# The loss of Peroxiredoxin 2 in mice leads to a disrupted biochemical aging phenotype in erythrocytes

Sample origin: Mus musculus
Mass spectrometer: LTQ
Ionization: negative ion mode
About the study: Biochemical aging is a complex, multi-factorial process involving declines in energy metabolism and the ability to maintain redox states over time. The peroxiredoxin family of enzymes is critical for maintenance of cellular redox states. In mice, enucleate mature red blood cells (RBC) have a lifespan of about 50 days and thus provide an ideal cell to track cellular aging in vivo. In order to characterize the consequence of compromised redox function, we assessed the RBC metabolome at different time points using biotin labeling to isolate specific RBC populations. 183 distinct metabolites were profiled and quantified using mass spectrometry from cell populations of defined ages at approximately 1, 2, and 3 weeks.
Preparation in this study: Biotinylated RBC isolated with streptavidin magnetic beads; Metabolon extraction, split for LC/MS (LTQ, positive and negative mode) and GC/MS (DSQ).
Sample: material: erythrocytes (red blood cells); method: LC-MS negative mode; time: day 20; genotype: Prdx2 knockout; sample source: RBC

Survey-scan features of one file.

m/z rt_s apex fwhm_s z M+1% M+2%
690.8 347 1.2e4 3 - - -
505.0 347 7.1e3 6 - - -
793.6 347 6.6e3 4 - - -
154.2 347 6.4e3 8 - - -
606.5 347 6.2e3 4 - - -
625.3 347 5.4e3 4 - - -
226.2 347 5.2e3 11 - - -
388.7 347 4.6e3 2 - - -
156.2 347 4.2e3 6 - - -
238.3 347 2.8e3 6 - - -
565.8 347 2.6e3 3 - - -
691.8 347 1.3e4 2 - - -
300.4 347 1.0e4 3 - - -
884.0 347 1.0e4 5 - - -
182.3 347 9.3e3 4 - - -
174.2 347 8.8e3 10 - - -
464.7 347 6.4e3 5 - - -
100.2 347 5.6e3 8 - - -
864.3 347 4.8e3 8 - - -
385.7 347 4.2e3 5 - - -
377.2 347 3.7e3 2 - - -
844.0 348 1.4e4 6 - - -
556.1 348 1.3e4 4 - - -
148.1 348 1.2e4 21 - - -
775.4 348 1.1e4 3 - - -
803.6 348 9.7e3 10 - - -
817.2 348 9.0e3 3 - - -
894.6 348 5.6e3 4 1 69 -
796.3 348 3.4e3 2 - - -
392.4 348 1.4e4 7 - - -
878.8 348 6.9e3 4 - - -
795.0 348 6.7e3 4 - - -
610.6 348 6.5e3 3 - - -
708.0 348 6.0e3 6 - - -
387.4 348 5.7e3 4 - - -
268.3 348 5.2e3 11 - - -
682.7 348 5.1e3 5 - - -
705.9 348 4.5e3 3 - - -
361.5 348 4.4e3 7 - - -
801.0 348 3.5e3 2 - - -
